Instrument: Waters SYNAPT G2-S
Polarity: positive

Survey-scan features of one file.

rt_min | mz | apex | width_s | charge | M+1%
4.52 | 97.023 | 1.6e2 | 3 | - | -
4.52 | 154.961 | 1.4e2 | 3 | - | -
4.52 | 344.563 | 4.5e2 | 2 | - | -
4.52 | 597.651 | 1.7e2 | 5 | - | -
4.52 | 71.926 | 1.7e2 | 3 | - | -
4.53 | 245.885 | 2.0e2 | 1 | - | -
4.53 | 98.981 | 1.5e2 | 4 | - | -
4.53 | 140.991 | 1.4e2 | 4 | - | -
4.53 | 689.121 | 1.3e2 | 2 | - | -
4.53 | 70.939 | 1.2e2 | 2 | - | -
4.53 | 176.978 | 1.1e2 | 2 | - | -
4.54 | 142.958 | 3.2e2 | 3 | - | -
4.54 | 234.852 | 1.7e2 | 3 | - | -
4.54 | 155.968 | 1.7e2 | 3 | - | -
4.54 | 149.900 | 1.5e2 | 1 | - | -
4.54 | 309.922 | 1.2e2 | 3 | - | -
4.54 | 131.946 | 1.0e2 | 3 | - | -
4.54 | 111.087 | 9.3e1 | 3 | - | -
4.55 | 389.994 | 3.3e2 | 2 | - | -
4.55 | 371.523 | 2.8e2 | 4 | - | -
4.55 | 363.772 | 1.5e2 | 3 | - | -
4.55 | 690.133 | 1.5e2 | 3 | - | -
4.55 | 101.960 | 1.4e2 | 11 | - | -
4.55 | 197.123 | 1.6e2 | 2 | - | -
4.55 | 181.978 | 1.6e2 | 10 | - | -
4.55 | 428.023 | 1.4e2 | 3 | - | -
4.55 | 790.312 | 1.4e2 | 3 | - | -
4.56 | 182.953 | 4.2e2 | 4 | - | -
4.56 | 194.108 | 3.6e2 | 2 | - | -
4.56 | 241.873 | 3.6e2 | 10 | - | -
4.56 | 193.898 | 2.5e2 | 1 | - | -
4.56 | 223.896 | 1.7e2 | 1 | - | -
4.56 | 242.873 | 1.4e2 | 2 | - | -
4.56 | 218.101 | 1.3e2 | 10 | - | -
4.56 | 512.071 | 1.1e2 | 4 | - | -
4.56 | 117.930 | 4.8e2 | 4 | - | -
4.56 | 102.009 | 4.3e2 | 3 | - | -
4.56 | 268.899 | 3.6e2 | 3 | - | -
4.56 | 344.569 | 2.1e2 | 3 | - | -
4.56 | 112.046 | 1.8e2 | 1 | - | -
